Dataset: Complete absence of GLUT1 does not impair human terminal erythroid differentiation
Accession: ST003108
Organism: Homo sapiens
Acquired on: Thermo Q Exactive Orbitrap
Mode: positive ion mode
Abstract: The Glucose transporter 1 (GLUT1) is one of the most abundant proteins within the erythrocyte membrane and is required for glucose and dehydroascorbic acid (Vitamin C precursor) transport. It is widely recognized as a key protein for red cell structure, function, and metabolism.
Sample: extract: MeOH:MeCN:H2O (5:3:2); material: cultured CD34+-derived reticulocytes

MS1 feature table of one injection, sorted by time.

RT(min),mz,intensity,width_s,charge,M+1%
2.97,778.5332,1.9e4,3,-,-
2.97,334.3099,1.6e4,3,-,-
2.97,820.5460,1.5e4,3,-,-
2.97,701.4088,1.4e4,11,-,-
2.97,303.2889,1.3e4,2,-,-
2.97,792.5860,1.3e4,2,-,-
2.97,395.2196,1.2e4,2,-,-
2.97,838.6294,9.2e3,3,-,-
2.97,423.3463,7.6e3,3,-,-
2.97,144.1018,6.9e3,34,-,-
2.97,255.0583,6.3e3,11,-,-
2.98,205.0170,3.4e4,43,-,-
2.98,672.1069,1.5e4,2,-,-
2.98,670.4565,1.4e4,2,3,73
2.98,184.1443,6.4e3,10,-,-
2.99,716.5214,2.9e4,28,1,43
2.99,100.5104,7.4e3,21,-,-
2.99,68.9943,7.3e3,7,-,-
2.99,301.1406,6.5e3,36,-,-
3.00,708.5105,1.4e5,12,1,52
3.00,98.5125,1.1e5,44,-,-
3.00,141.9585,2.4e4,37,-,-
3.00,656.1149,1.5e4,2,-,-
3.00,641.1045,1.5e4,2,-,-
3.00,657.4314,1.3e4,2,-,-
3.00,726.5337,9.6e3,12,-,-
3.01,328.3205,2.1e4,3,-,-
3.01,215.0888,7.4e3,23,-,-
3.02,216.9226,1.6e4,5,-,-
3.02,628.0811,1.4e4,2,-,-
3.02,114.0747,9.4e3,22,-,-
3.02,803.5617,7.9e3,2,-,-
3.02,580.3603,2.7e4,5,1,34
3.02,226.9512,2.2e4,7,-,-
3.02,406.3284,2.0e4,4,1,28
3.02,357.1465,1.4e4,13,-,-
3.02,384.3466,1.3e4,3,-,-
3.02,190.9017,1.2e4,6,-,-
3.02,613.4054,1.1e4,2,-,-
3.02,611.7536,1.1e4,3,-,-
3.02,796.5171,8.2e3,4,-,-
3.02,508.1878,5.0e3,7,-,-
3.02,151.1310,5.0e3,7,-,-
3.03,955.5888,3.6e4,2,1,73
3.03,409.3307,2.8e4,2,-,-
3.03,431.3126,2.4e4,2,-,-
3.03,158.9640,2.2e4,6,-,-
3.03,602.3424,1.1e4,4,-,-
3.03,107.9672,7.8e3,6,-,-
3.03,259.1690,7.3e3,3,-,-
3.03,582.2071,5.8e3,5,-,-
3.03,186.9808,5.6e3,5,-,-
3.03,231.1432,5.0e3,6,-,-
3.04,395.3152,3.4e4,3,-,-
3.04,746.5084,2.8e4,26,1,50
3.04,417.2968,2.4e4,2,-,-
3.04,381.3148,1.3e4,2,-,-
3.04,223.1803,6.0e3,10,-,-
3.04,111.5218,5.5e3,4,-,-
3.04,813.5167,4.9e3,5,-,-
3.05,356.2784,1.6e4,2,-,-
3.05,200.9955,1.4e4,8,-,-
3.05,283.2628,5.9e3,4,-,-
3.06,81.0454,1.3e5,3,-,-
3.06,85.0767,6.2e4,2,-,-
3.06,182.9850,4.4e4,60,-,-
3.06,170.0963,3.0e4,76,-,-
3.06,249.1846,2.9e4,3,-,-
3.06,770.5074,7.2e3,19,-,-
3.06,117.1025,6.9e3,13,-,-
3.06,135.1168,6.3e3,9,-,-
3.06,225.1960,6.1e3,7,-,-
3.06,243.1353,4.9e3,5,-,-
3.07,578.3863,1.4e4,2,-,-
3.08,564.1959,6.1e4,5,1,49
3.08,281.0507,4.1e4,6,1,16
3.08,583.3421,2.8e4,2,-,-
3.08,322.0772,2.2e4,6,-,-
3.08,519.1385,1.9e4,6,1,53
3.08,188.0918,6.8e3,5,-,-
3.08,350.3259,5.7e3,5,-,-
3.08,718.6384,5.5e3,4,-,-
3.08,557.0940,9.3e4,6,1,50
3.08,812.5433,3.2e4,8,1,49
3.08,415.0360,1.4e4,5,-,-
3.08,503.1067,1.2e4,6,-,-
3.08,299.0613,1.0e4,7,-,-
3.08,281.1647,6.6e3,8,-,-
3.09,541.1201,9.5e4,5,1,45
3.09,660.5891,2.0e4,6,1,52
3.09,858.5814,1.2e4,8,-,-
3.09,776.5176,8.9e3,9,-,-
3.09,799.5391,8.4e3,55,-,-
3.09,758.2203,4.9e3,6,-,-
3.10,85.0767,5.3e4,2,-,-
3.10,99.0142,8.4e3,8,-,-
3.10,190.0711,6.9e3,3,-,-
3.10,642.5137,5.7e3,2,-,-
3.10,638.6076,5.3e3,4,-,-
3.11,371.1007,1.2e5,3,1,25
